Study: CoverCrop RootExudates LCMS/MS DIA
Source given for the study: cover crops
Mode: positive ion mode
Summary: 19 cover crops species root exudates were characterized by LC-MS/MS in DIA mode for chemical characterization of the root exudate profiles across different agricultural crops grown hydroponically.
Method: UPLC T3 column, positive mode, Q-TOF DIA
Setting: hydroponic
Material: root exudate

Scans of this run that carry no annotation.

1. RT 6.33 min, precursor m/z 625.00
149.0240 <60>
189.0556 <10>
195.0927 <13>
207.0659 <75>
229.0501 <25>
247.0589 <10>
258.2221 <11>
265.1086 <100>
266.1119 <15>
305.1001 <16>
353.2303 <38>
380.1839 <12>
403.1014 <13>
453.1165 <22>
461.1427 <59>
462.1457 <13>
493.1685 <80>
494.1725 <19>
537.1957 <28>
571.1792 <66>
572.1829 <19>
577.1541 <35>

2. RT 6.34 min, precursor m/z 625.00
121.0292 <12>
149.0239 <66>
189.0555 <11>
207.0657 <75>
208.0697 <9>
229.0517 <21>
258.2219 <11>
265.1081 <79>
266.1115 <11>
305.1005 <10>
353.2301 <29>
380.1834 <11>
395.0746 <14>
453.1171 <13>
461.1428 <30>
493.1688 <100>
494.1719 <22>
537.1951 <20>
571.1793 <33>
572.1826 <9>
577.1535 <32>
578.1576 <9>

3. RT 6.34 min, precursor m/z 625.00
121.0290 <16>
149.0237 <68>
189.0553 <10>
207.0657 <71>
208.0690 <9>
229.0522 <19>
258.2223 <8>
265.1076 <65>
266.1113 <10>
269.0940 <8>
353.2297 <14>
380.1831 <10>
395.0738 <31>
444.1630 <12>
453.1166 <8>
461.1421 <12>
493.1680 <100>
494.1714 <22>
537.1938 <11>
571.1780 <12>
577.1530 <29>
578.1564 <7>

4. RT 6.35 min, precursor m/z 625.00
65.0390 <13>
121.0292 <21>
149.0240 <76>
150.0275 <6>
189.0562 <9>
207.0661 <65>
208.0699 <8>
229.0517 <13>
251.1014 <6>
256.1548 <10>
265.1085 <54>
266.1122 <8>
380.1848 <7>
395.0755 <44>
396.0797 <8>
444.1646 <17>
453.1176 <7>
461.1444 <7>
493.1700 <100>
494.1740 <22>
537.1964 <7>
577.1558 <24>

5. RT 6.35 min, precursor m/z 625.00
120.0809 <7>
121.0288 <25>
146.0604 <7>
149.0235 <90>
150.0270 <8>
189.0551 <11>
207.0654 <73>
208.0690 <9>
229.0522 <16>
247.0972 <5>
251.1017 <11>
256.1545 <12>
265.1073 <59>
266.1108 <9>
297.0396 <7>
395.0735 <62>
396.0769 <12>
444.1628 <18>
474.2602 <9>
493.1679 <100>
494.1717 <23>
577.1523 <20>

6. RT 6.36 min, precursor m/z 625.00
120.0808 <9>
121.0288 <27>
146.0609 <10>
149.0238 <100>
150.0271 <8>
189.0554 <10>
207.0657 <72>
208.0692 <8>
224.1642 <6>
229.0522 <14>
251.1026 <15>
256.1552 <11>
265.1079 <56>
266.1108 <8>
297.0401 <7>
395.0738 <70>
396.0773 <14>
444.1632 <15>
474.2603 <12>
493.1680 <95>
494.1723 <21>
577.1531 <17>

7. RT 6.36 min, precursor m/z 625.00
120.0812 <10>
121.0288 <30>
146.0607 <10>
149.0237 <100>
150.0270 <8>
189.0554 <10>
207.0658 <70>
208.0690 <8>
224.1647 <7>
229.0517 <14>
251.1027 <17>
256.1547 <9>
265.1080 <53>
266.1116 <8>
297.0396 <8>
395.0742 <81>
396.0776 <15>
444.1632 <12>
474.2604 <15>
493.1688 <91>
494.1725 <21>
577.1533 <15>

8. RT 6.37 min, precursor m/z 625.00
120.0812 <11>
121.0292 <28>
146.0606 <9>
149.0239 <100>
150.0271 <8>
189.0560 <10>
207.0659 <69>
208.0694 <8>
224.1642 <6>
229.0518 <14>
251.1029 <15>
265.1079 <58>
266.1109 <9>
297.0402 <8>
334.2021 <6>
395.0743 <77>
396.0775 <15>
444.1636 <8>
474.2604 <13>
493.1686 <87>
494.1726 <20>
577.1538 <17>

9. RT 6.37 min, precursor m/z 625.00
120.0811 <11>
121.0288 <26>
146.0606 <9>
149.0236 <97>
150.0273 <8>
189.0555 <11>
207.0657 <81>
208.0690 <10>
229.0505 <16>
251.1020 <14>
265.1079 <70>
266.1110 <11>
297.0398 <8>
355.0818 <7>
395.0740 <83>
396.0775 <16>
455.1700 <8>
474.2607 <12>
493.1685 <100>
494.1724 <21>
577.1537 <25>
578.1573 <6>

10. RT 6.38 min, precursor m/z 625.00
120.0806 <10>
121.0286 <24>
146.0603 <8>
149.0237 <99>
150.0273 <8>
189.0556 <12>
207.0657 <89>
208.0691 <11>
229.0510 <21>
244.2068 <10>
251.1013 <10>
258.2220 <8>
265.1075 <76>
266.1110 <11>
353.2289 <9>
395.0740 <68>
396.0775 <13>
455.1717 <16>
474.2593 <9>
493.1685 <100>
494.1727 <24>
577.1541 <30>

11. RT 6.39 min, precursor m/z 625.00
120.0809 <7>
121.0292 <17>
149.0239 <79>
189.0560 <11>
207.0657 <77>
208.0689 <9>
222.1288 <11>
229.0518 <17>
230.1182 <7>
240.1749 <7>
244.2060 <9>
258.2220 <9>
265.1077 <72>
266.1112 <11>
353.2292 <8>
395.0742 <31>
403.1003 <7>
437.3393 <7>
455.1738 <20>
493.1684 <100>
494.1723 <23>
577.1534 <21>

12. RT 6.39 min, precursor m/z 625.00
105.0337 <4>
121.0291 <8>
148.0395 <7>
149.0237 <47>
189.0554 <9>
207.0654 <50>
208.0690 <6>
222.1288 <7>
229.0555 <14>
230.1175 <7>
240.1751 <5>
247.0988 <6>
254.1905 <4>
258.2220 <7>
265.1075 <56>
266.1105 <8>
395.0736 <7>
455.1826 <21>
493.1680 <100>
494.1717 <22>
495.1741 <5>
577.1538 <10>

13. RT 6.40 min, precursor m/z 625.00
105.0337 <3>
121.0291 <5>
148.0397 <6>
149.0237 <31>
189.0555 <8>
207.0656 <40>
208.0688 <5>
222.1277 <4>
229.0599 <9>
230.1180 <7>
247.0986 <5>
258.2220 <5>
265.1075 <50>
266.1111 <7>
270.2217 <3>
455.1882 <16>
456.1921 <4>
493.1680 <100>
493.3927 <3>
494.1716 <22>
495.1743 <4>
577.1548 <4>

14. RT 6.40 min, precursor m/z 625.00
121.0294 <3>
148.0400 <4>
149.0240 <26>
189.0555 <7>
207.0660 <34>
208.0692 <4>
229.0582 <8>
229.0695 <3>
230.1181 <5>
247.0984 <5>
258.2224 <4>
265.1080 <47>
266.1115 <7>
405.3120 <3>
435.1281 <3>
453.1765 <3>
455.1912 <12>
456.1942 <3>
493.1689 <100>
493.3931 <4>
494.1724 <23>
495.1752 <4>

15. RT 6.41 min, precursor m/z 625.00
121.0293 <3>
148.0395 <3>
149.0238 <25>
189.0555 <8>
207.0658 <34>
208.0693 <4>
229.0604 <10>
230.1181 <4>
247.0978 <5>
258.2227 <3>
265.1078 <47>
266.1114 <7>
270.2225 <2>
272.2379 <3>
405.3105 <3>
435.1266 <3>
453.1761 <3>
455.1906 <7>
493.1684 <100>
493.3925 <4>
494.1720 <24>
495.1750 <5>

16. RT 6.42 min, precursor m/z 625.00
121.0289 <3>
149.0238 <26>
150.0276 <2>
189.0555 <7>
207.0658 <35>
208.0689 <4>
229.0608 <9>
230.1184 <2>
247.0977 <5>
258.2223 <4>
265.1076 <50>
266.1112 <8>
270.2216 <2>
272.2381 <4>
405.3107 <2>
435.1269 <2>
453.1765 <3>
455.1903 <5>
493.1687 <100>
493.3931 <4>
494.1720 <24>
495.1744 <5>

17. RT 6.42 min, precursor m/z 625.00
121.0293 <2>
149.0242 <21>
189.0557 <6>
207.0663 <32>
208.0699 <3>
229.0619 <7>
247.0983 <5>
258.2226 <3>
265.1084 <45>
266.1120 <6>
270.2234 <3>
272.2386 <4>
453.1768 <3>
493.1701 <100>
493.3946 <3>
494.1736 <23>
495.1756 <4>

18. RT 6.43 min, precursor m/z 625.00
121.0295 <2>
149.0237 <20>
189.0557 <6>
207.0656 <28>
208.0690 <3>
229.0584 <6>
247.0976 <3>
258.2219 <3>
265.1078 <37>
266.1115 <6>
270.2223 <2>
272.2375 <4>
453.1763 <2>
493.1688 <100>
494.1723 <21>
495.1751 <3>

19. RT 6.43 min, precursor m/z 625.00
121.0293 <4>
135.0811 <2>
149.0238 <31>
150.0281 <3>
189.0559 <8>
207.0660 <42>
208.0695 <5>
229.0570 <9>
240.1752 <3>
247.0981 <4>
254.1916 <2>
258.2224 <6>
265.1079 <52>
266.1111 <8>
270.2223 <4>
272.2375 <6>
453.1769 <3>
493.1686 <100>
493.3933 <3>
494.1728 <22>
495.1759 <4>
521.3299 <3>

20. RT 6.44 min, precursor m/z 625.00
121.0288 <5>
149.0237 <44>
189.0560 <10>
193.0503 <5>
207.0658 <55>
208.0695 <6>
229.0546 <10>
234.1139 <5>
240.1754 <5>
247.0979 <5>
254.1910 <4>
258.2219 <9>
265.1078 <59>
266.1117 <8>
270.2219 <6>
272.2373 <8>
341.0662 <7>
493.1684 <100>
494.1718 <22>
537.1951 <4>
552.2454 <5>
601.3205 <5>

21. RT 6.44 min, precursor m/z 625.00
121.0296 <9>
149.0237 <63>
189.0562 <15>
193.0500 <12>
207.0656 <73>
208.0688 <9>
229.0540 <17>
234.1126 <10>
240.1752 <7>
247.0987 <7>
258.2222 <12>
265.1075 <68>
266.1114 <10>
270.2216 <7>
272.2375 <10>
297.0395 <7>
341.0659 <22>
403.1009 <7>
493.1679 <100>
494.1717 <22>
537.1943 <6>
552.2454 <13>

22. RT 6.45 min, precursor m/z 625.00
121.0289 <11>
149.0236 <74>
189.0560 <18>
193.0499 <19>
207.0658 <73>
208.0690 <9>
229.0531 <17>
234.1128 <15>
247.0974 <8>
258.2218 <12>
265.1077 <63>
266.1105 <9>
272.2372 <8>
297.0399 <13>
341.0659 <39>
437.3412 <8>
439.0998 <9>
449.1675 <7>
493.1679 <100>
494.1714 <23>
537.1942 <8>
552.2457 <17>

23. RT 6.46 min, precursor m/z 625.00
121.0294 <11>
149.0237 <73>
189.0557 <19>
193.0502 <21>
207.0658 <66>
208.0691 <8>
229.0545 <18>
234.1130 <15>
247.0986 <7>
258.2219 <10>
265.1077 <57>
266.1111 <9>
297.0401 <15>
341.0658 <44>
342.0694 <8>
399.1071 <8>
437.3421 <11>
439.0998 <10>
493.1682 <100>
494.1717 <22>
552.2455 <16>
571.1794 <8>

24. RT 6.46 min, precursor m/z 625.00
121.0288 <10>
149.0237 <69>
189.0552 <16>
193.0498 <18>
207.0657 <61>
229.0530 <18>
234.1124 <12>
258.2217 <8>
265.1075 <53>
266.1110 <8>
297.0398 <14>
341.0653 <38>
399.1072 <7>
437.3413 <11>
439.0987 <8>
444.1627 <7>
455.1683 <8>
493.1677 <100>
494.1711 <22>
552.2446 <13>
569.1264 <12>
571.1782 <19>

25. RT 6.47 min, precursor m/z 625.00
121.0290 <9>
149.0237 <68>
189.0554 <17>
193.0500 <14>
207.0658 <62>
208.0691 <8>
229.0527 <19>
234.1131 <8>
258.2221 <8>
265.1077 <50>
297.0396 <13>
341.0658 <30>
413.1242 <8>
437.3415 <9>
444.1629 <8>
455.1677 <12>
493.1680 <100>
494.1718 <21>
552.2454 <11>
569.1269 <25>
571.1785 <41>
572.1824 <11>

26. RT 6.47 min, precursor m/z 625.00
121.0291 <9>
149.0237 <74>
189.0552 <18>
193.0502 <12>
207.0655 <75>
208.0689 <9>
229.0508 <23>
258.2219 <9>
265.1075 <51>
266.1114 <9>
297.0397 <15>
341.0656 <21>
355.0818 <9>
413.1231 <14>
455.1678 <17>
493.1682 <100>
494.1717 <22>
552.2452 <9>
569.1266 <50>
570.1298 <13>
571.1784 <76>
572.1818 <21>

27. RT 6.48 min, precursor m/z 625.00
121.0285 <9>
149.0239 <78>
189.0556 <20>
193.0501 <9>
207.0656 <81>
208.0691 <10>
229.0494 <27>
247.0974 <8>
258.2224 <10>
265.1075 <46>
297.0399 <18>
341.0660 <11>
355.0817 <14>
413.1233 <21>
453.1159 <8>
455.1676 <16>
493.1684 <82>
494.1717 <18>
569.1263 <79>
570.1299 <21>
571.1785 <100>
572.1816 <28>

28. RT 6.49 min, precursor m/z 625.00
121.0289 <9>
149.0237 <79>
189.0553 <21>
193.0499 <9>
207.0656 <87>
208.0695 <10>
229.0486 <30>
258.2224 <10>
265.1075 <42>
297.0396 <21>
341.0658 <11>
355.0814 <16>
413.1235 <26>
439.3567 <8>
453.1151 <10>
455.1684 <12>
493.1682 <65>
494.1725 <15>
569.1264 <100>
570.1299 <26>
571.1781 <93>
572.1815 <26>

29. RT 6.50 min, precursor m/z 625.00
121.0287 <13>
149.0236 <94>
189.0549 <27>
193.0502 <19>
207.0656 <88>
208.0695 <11>
229.0487 <30>
258.2220 <10>
265.1075 <48>
297.0399 <28>
341.0659 <33>
355.0814 <16>
413.1232 <23>
439.1006 <10>
439.3571 <11>
461.1417 <23>
493.1680 <49>
494.1719 <11>
569.1264 <100>
570.1299 <27>
571.1776 <51>
572.1817 <14>

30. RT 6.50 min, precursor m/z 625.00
121.0288 <17>
149.0236 <100>
189.0554 <31>
193.0502 <30>
207.0656 <80>
208.0692 <9>
229.0492 <25>
258.2222 <9>
265.1075 <53>
269.0930 <15>
297.0398 <29>
341.0657 <55>
342.0695 <11>
355.0820 <11>
399.1075 <14>
413.1237 <17>
439.1001 <18>
461.1418 <38>
493.1682 <37>
569.1268 <71>
570.1296 <18>
571.1772 <25>

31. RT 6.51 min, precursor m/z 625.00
121.0288 <18>
149.0237 <100>
189.0553 <30>
193.0502 <34>
207.0657 <73>
229.0490 <19>
265.1080 <55>
269.0929 <20>
297.0398 <29>
341.0658 <68>
342.0696 <13>
399.1078 <18>
413.1236 <10>
439.1000 <25>
461.1421 <53>
462.1454 <11>
493.1684 <23>
515.2288 <10>
560.2501 <11>
569.1271 <38>
570.1302 <10>
571.1774 <10>

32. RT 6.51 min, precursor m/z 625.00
121.0290 <18>
149.0237 <100>
189.0553 <29>
193.0500 <35>
207.0656 <66>
229.0483 <14>
247.0987 <9>
265.1079 <57>
266.1110 <9>
269.0928 <22>
297.0398 <26>
341.0656 <71>
342.0692 <13>
399.1075 <17>
439.0998 <26>
461.1418 <57>
462.1461 <12>
493.1680 <13>
515.2288 <11>
541.1681 <11>
560.2498 <12>
569.1266 <16>

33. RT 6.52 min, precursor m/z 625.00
121.0286 <18>
149.0235 <100>
189.0551 <28>
193.0498 <32>
207.0656 <72>
229.0483 <15>
232.0761 <11>
247.1012 <10>
265.1078 <62>
266.1110 <9>
269.0927 <22>
297.0396 <23>
341.0656 <65>
342.0689 <12>
399.1076 <17>
439.1001 <24>
461.1419 <61>
462.1453 <13>
515.2292 <11>
541.1683 <19>
560.2495 <11>
571.1782 <17>

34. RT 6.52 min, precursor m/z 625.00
121.0289 <17>
149.0235 <100>
189.0549 <24>
193.0503 <24>
207.0655 <77>
208.0689 <10>
229.0480 <16>
232.0763 <16>
247.0996 <11>
258.2219 <10>
265.1078 <66>
266.1115 <10>
269.0924 <16>
297.0394 <15>
341.0659 <43>
399.1080 <13>
439.0997 <18>
461.1416 <67>
462.1456 <14>
541.1686 <26>
571.1786 <35>
572.1815 <9>

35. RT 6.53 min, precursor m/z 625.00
121.0290 <15>
149.0238 <100>
189.0555 <23>
193.0510 <15>
207.0658 <86>
208.0695 <10>
229.0482 <19>
232.0764 <17>
247.0994 <12>
258.2218 <9>
265.1078 <75>
266.1110 <10>
277.0705 <13>
341.0661 <22>
421.1540 <11>
453.1161 <10>
453.3356 <12>
461.1421 <81>
462.1457 <17>
541.1683 <27>
571.1788 <53>
572.1823 <15>

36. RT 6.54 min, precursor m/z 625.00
121.0286 <13>
149.0236 <100>
189.0551 <23>
193.0518 <8>
207.0654 <89>
208.0692 <11>
229.0477 <21>
232.0763 <10>
247.0979 <12>
265.1075 <79>
266.1106 <12>
277.0710 <16>
413.1233 <8>
421.1540 <15>
453.1160 <13>
453.3356 <14>
455.1683 <9>
461.1417 <94>
462.1453 <21>
541.1682 <22>
571.1782 <52>
572.1812 <15>

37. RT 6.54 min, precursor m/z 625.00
121.0291 <11>
149.0237 <84>
150.0267 <7>
189.0552 <22>
207.0656 <80>
208.0687 <10>
229.0479 <18>
247.0975 <13>
258.2214 <7>
265.1075 <73>
266.1113 <10>
277.0707 <18>
280.2066 <8>
421.1517 <17>
453.1157 <12>
453.3358 <9>
455.1675 <9>
461.1414 <100>
462.1450 <21>
541.1675 <14>
571.1779 <37>
572.1815 <10>

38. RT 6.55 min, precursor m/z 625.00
121.0288 <9>
149.0237 <77>
150.0270 <6>
189.0549 <21>
207.0656 <76>
208.0691 <9>
229.0477 <16>
244.2065 <6>
247.0974 <13>
265.1074 <69>
266.1111 <10>
277.0712 <20>
280.2065 <8>
335.1120 <7>
421.1513 <17>
453.1164 <10>
455.1676 <9>
461.1419 <100>
462.1453 <22>
541.1684 <10>
569.1273 <15>
571.1778 <20>

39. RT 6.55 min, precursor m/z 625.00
121.0286 <10>
149.0235 <78>
150.0272 <6>
189.0552 <24>
207.0658 <81>
208.0687 <9>
229.0477 <17>
247.0966 <14>
265.1075 <70>
266.1116 <10>
277.0711 <21>
335.1122 <7>
413.1233 <6>
421.1508 <17>
453.1155 <8>
455.1687 <9>
461.1419 <100>
462.1456 <21>
541.1678 <8>
569.1271 <32>
570.1299 <9>
571.1783 <11>

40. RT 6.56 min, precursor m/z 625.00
121.0286 <10>
149.0237 <83>
150.0275 <7>
189.0553 <27>
207.0656 <93>
208.0689 <11>
229.0477 <23>
247.0971 <15>
265.1075 <71>
266.1109 <10>
277.0711 <22>
335.1123 <8>
355.0813 <7>
413.1228 <9>
421.1500 <19>
453.1154 <9>
455.1680 <11>
461.1417 <100>
462.1455 <21>
541.1682 <9>
569.1265 <68>
570.1294 <17>

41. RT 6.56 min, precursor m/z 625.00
121.0288 <11>
149.0236 <85>
150.0272 <7>
189.0552 <26>
207.0656 <99>
208.0690 <11>
229.0473 <28>
247.0972 <14>
265.1075 <63>
266.1110 <10>
277.0708 <18>
297.0403 <9>
355.0811 <11>
413.1231 <12>
421.1508 <17>
453.1150 <9>
455.1678 <12>
461.1416 <81>
462.1453 <18>
541.1669 <9>
569.1263 <100>
570.1295 <27>

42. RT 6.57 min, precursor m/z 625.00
121.0287 <9>
149.0237 <72>
189.0553 <21>
207.0656 <84>
208.0688 <10>
229.0477 <24>
247.0972 <11>
265.1076 <48>
266.1108 <7>
277.0713 <13>
297.0399 <10>
355.0817 <11>
369.1675 <8>
413.1231 <12>
421.1503 <11>
453.1158 <9>
455.1675 <10>
461.1419 <54>
462.1453 <11>
541.1688 <7>
569.1265 <100>
570.1298 <27>

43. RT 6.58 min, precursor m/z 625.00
121.0287 <9>
149.0237 <75>
189.0554 <22>
207.0657 <86>
208.0691 <11>
229.0475 <24>
247.0970 <11>
265.1077 <50>
266.1110 <8>
277.0711 <13>
297.0398 <10>
355.0816 <11>
369.1675 <8>
373.2202 <7>
413.1235 <13>
421.1508 <12>
453.1158 <10>
455.1674 <9>
461.1418 <57>
462.1454 <12>
569.1265 <100>
570.1298 <27>

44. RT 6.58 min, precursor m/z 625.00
121.0287 <10>
149.0237 <89>
189.0552 <28>
207.0656 <100>
208.0688 <13>
229.0475 <25>
247.0972 <15>
265.1075 <64>
266.1110 <10>
277.0709 <18>
297.0394 <9>
355.0814 <10>
369.1675 <8>
373.2195 <9>
413.1231 <13>
421.1505 <16>
453.1154 <13>
455.1691 <9>
461.1416 <77>
462.1460 <17>
569.1264 <95>
570.1293 <26>

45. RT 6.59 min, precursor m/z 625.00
121.0288 <11>
149.0237 <95>
150.0274 <8>
189.0552 <30>
207.0655 <100>
208.0688 <12>
229.0478 <21>
247.0974 <17>
265.1075 <75>
266.1106 <11>
277.0711 <23>
335.1127 <8>
373.2195 <10>
413.1231 <11>
421.1507 <19>
453.1155 <14>
455.1737 <7>
461.1417 <98>
462.1456 <21>
502.2054 <8>
569.1264 <66>
570.1298 <17>

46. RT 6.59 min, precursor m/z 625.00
121.0285 <9>
149.0237 <83>
150.0270 <7>
189.0551 <27>
207.0657 <86>
208.0691 <10>
229.0479 <14>
247.0973 <17>
265.1075 <73>
266.1110 <11>
277.0713 <23>
335.1128 <8>
373.2195 <10>
413.1231 <8>
421.1504 <19>
453.1160 <11>
455.1732 <5>
461.1418 <100>
462.1454 <21>
502.2049 <6>
569.1262 <32>
570.1300 <9>

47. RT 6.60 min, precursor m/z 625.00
121.0287 <9>
149.0238 <79>
150.0274 <7>
189.0551 <26>
207.0658 <79>
208.0692 <10>
229.0479 <11>
247.0970 <15>
265.1076 <75>
266.1112 <11>
277.0713 <22>
305.1001 <5>
335.1123 <7>
373.2201 <10>
403.1006 <5>
413.1234 <7>
421.1507 <18>
453.1160 <11>
455.1792 <7>
461.1422 <100>
462.1458 <23>
569.1269 <16>

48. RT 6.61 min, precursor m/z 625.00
121.0291 <9>
149.0238 <81>
150.0273 <7>
189.0555 <26>
207.0658 <81>
208.0692 <10>
229.0478 <12>
247.0975 <15>
265.1076 <77>
266.1111 <12>
277.0712 <21>
305.1002 <6>
335.1130 <7>
373.2196 <11>
403.0999 <6>
413.1230 <6>
421.1499 <17>
453.1156 <11>
455.1784 <7>
461.1418 <100>
462.1453 <22>
569.1266 <7>

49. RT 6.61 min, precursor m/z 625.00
121.0289 <8>
149.0238 <81>
150.0275 <7>
189.0552 <24>
207.0657 <80>
208.0692 <9>
229.0482 <13>
247.0974 <14>
265.1077 <75>
266.1114 <11>
277.0712 <19>
282.2232 <8>
305.1004 <5>
335.1129 <7>
373.2199 <11>
403.1002 <7>
413.1241 <7>
421.1509 <18>
453.1159 <12>
455.1716 <6>
461.1422 <100>
462.1458 <22>

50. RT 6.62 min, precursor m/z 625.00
121.0291 <10>
149.0238 <96>
150.0273 <8>
189.0555 <27>
207.0657 <97>
208.0695 <12>
229.0480 <17>
247.0974 <16>
265.1076 <84>
266.1111 <12>
277.0711 <19>
282.2221 <10>
373.2196 <13>
403.1006 <10>
413.1237 <8>
421.1503 <18>
453.1158 <12>
461.1419 <100>
462.1453 <20>
483.1265 <8>
502.2052 <8>
535.2148 <8>

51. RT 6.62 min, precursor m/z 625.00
121.0291 <10>
149.0238 <100>
189.0556 <28>
207.0658 <100>
208.0695 <12>
229.0484 <20>
247.0974 <15>
265.1077 <82>
266.1109 <13>
272.2377 <8>
277.0714 <18>
303.2431 <8>
373.2202 <14>
403.1006 <11>
413.1248 <9>
421.1513 <19>
453.1165 <12>
461.1422 <97>
462.1458 <20>
483.1270 <10>
502.2059 <8>
535.2156 <11>

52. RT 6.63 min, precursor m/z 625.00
121.0289 <9>
149.0236 <100>
189.0556 <28>
207.0657 <100>
208.0690 <11>
229.0480 <20>
247.0970 <16>
265.1077 <80>
266.1111 <12>
272.2375 <10>
277.0712 <17>
303.2433 <9>
373.2199 <12>
403.0997 <11>
413.1230 <9>
421.1515 <18>
453.1155 <10>
455.1706 <10>
461.1420 <94>
462.1456 <21>
502.2048 <8>
535.2149 <10>

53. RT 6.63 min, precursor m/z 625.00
121.0291 <9>
149.0237 <100>
150.0270 <8>
189.0555 <28>
207.0656 <100>
208.0686 <12>
229.0478 <18>
247.0971 <16>
265.1079 <82>
266.1115 <13>
272.2374 <11>
277.0716 <17>
303.2432 <7>
373.2209 <10>
403.1002 <12>
413.1233 <9>
421.1510 <17>
447.2925 <8>
453.1159 <10>
455.1696 <15>
461.1419 <95>
462.1455 <21>

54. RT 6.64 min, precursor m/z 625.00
121.0288 <9>
149.0238 <100>
150.0272 <8>
189.0555 <29>
207.0657 <100>
208.0688 <12>
229.0480 <17>
247.0976 <18>
265.1079 <84>
266.1117 <13>
272.2380 <11>
277.0714 <18>
373.2192 <7>
403.1000 <11>
413.1238 <9>
421.1507 <18>
423.3625 <7>
447.2928 <10>
453.1169 <10>
455.1685 <17>
461.1422 <99>
462.1457 <21>

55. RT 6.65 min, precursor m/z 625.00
121.0291 <8>
149.0237 <93>
150.0268 <8>
189.0552 <26>
207.0657 <90>
208.0691 <11>
229.0476 <14>
247.0974 <16>
265.1078 <78>
266.1110 <12>
272.2373 <10>
277.0710 <18>
305.0997 <7>
403.1001 <11>
413.1232 <8>
421.1503 <17>
423.3629 <8>
447.2923 <11>
453.1162 <12>
455.1701 <18>
461.1421 <100>
462.1454 <21>

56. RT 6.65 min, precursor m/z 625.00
149.0237 <99>
189.0553 <27>
207.0657 <95>
208.0687 <11>
229.0480 <14>
247.0976 <17>
264.1957 <11>
265.1078 <82>
266.1119 <13>
272.2374 <11>
277.0709 <18>
369.1680 <9>
403.1004 <11>
413.1234 <9>
421.1493 <16>
447.2929 <13>
453.1153 <13>
455.1706 <17>
461.1417 <100>
462.1452 <22>
502.2059 <9>
613.1537 <9>

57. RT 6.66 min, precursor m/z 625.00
149.0237 <98>
156.0774 <9>
189.0556 <27>
207.0659 <100>
208.0692 <12>
229.0483 <18>
247.0981 <17>
264.1963 <19>
265.1081 <86>
266.1117 <12>
272.2374 <11>
277.0716 <18>
369.1681 <15>
403.1004 <12>
421.1502 <16>
447.2932 <16>
453.1161 <14>
455.1711 <15>
461.1423 <96>
462.1457 <20>
502.2052 <11>
613.1536 <13>

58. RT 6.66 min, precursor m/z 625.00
149.0237 <97>
156.0772 <19>
189.0549 <23>
207.0657 <100>
208.0694 <13>
229.0481 <21>
247.0973 <16>
264.1966 <27>
265.1080 <80>
266.1114 <12>
272.2377 <13>
277.0718 <15>
369.1680 <21>
376.1627 <12>
421.1500 <14>
447.2934 <25>
453.1164 <12>
455.1717 <13>
461.1423 <79>
462.1456 <16>
502.2057 <14>
613.1541 <15>

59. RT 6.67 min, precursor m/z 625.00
121.0296 <9>
149.0238 <88>
156.0773 <25>
189.0557 <21>
207.0659 <100>
208.0690 <12>
229.0482 <19>
247.0982 <15>
264.1964 <36>
265.1080 <70>
266.1110 <10>
272.2378 <16>
277.0717 <12>
369.1676 <20>
376.1617 <13>
413.1228 <12>
421.1503 <12>
447.2930 <33>
453.3368 <10>
455.1721 <9>
461.1425 <40>
613.1547 <13>

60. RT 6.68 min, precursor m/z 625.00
120.0813 <13>
135.0810 <10>
149.0238 <78>
156.0775 <21>
189.0560 <18>
207.0659 <100>
208.0694 <11>
208.1123 <10>
229.0481 <19>
247.0974 <12>
264.1965 <37>
265.1081 <61>
266.1114 <10>
272.2376 <21>
277.1554 <13>
369.1686 <12>
376.1612 <11>
407.1118 <11>
413.1237 <20>
447.2930 <31>
461.1423 <22>
613.1537 <13>

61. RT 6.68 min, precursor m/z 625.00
120.0811 <19>
135.0813 <11>
149.0237 <70>
156.0778 <15>
189.0560 <15>
201.0483 <10>
207.0659 <100>
208.0692 <12>
208.1121 <11>
229.0475 <20>
247.0985 <11>
264.1961 <27>
265.1078 <53>
270.2221 <11>
272.2378 <29>
277.1554 <23>
407.1123 <15>
413.1237 <31>
447.2932 <35>
460.2818 <15>
461.1425 <14>
613.1533 <15>

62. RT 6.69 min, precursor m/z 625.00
120.0814 <22>
135.0813 <10>
149.0240 <63>
184.1334 <10>
189.0556 <15>
207.0660 <100>
208.0694 <12>
208.1127 <11>
229.0483 <23>
247.0985 <10>
254.1917 <9>
264.1962 <16>
265.1080 <52>
270.2219 <10>
272.2380 <38>
277.1553 <26>
407.1121 <15>
413.1238 <40>
447.2935 <40>
460.2807 <16>
461.1429 <9>
613.1542 <16>

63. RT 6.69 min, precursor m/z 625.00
120.0811 <16>
149.0238 <62>
189.0557 <14>
207.0659 <100>
208.0697 <12>
229.0480 <22>
247.0976 <9>
254.1910 <9>
265.1077 <49>
270.2224 <10>
272.2380 <39>
273.2409 <9>
277.1555 <19>
355.0815 <11>
407.1121 <16>
413.1236 <40>
414.1277 <9>
447.2934 <47>
448.2968 <10>
460.2814 <13>
569.1269 <11>
613.1531 <16>
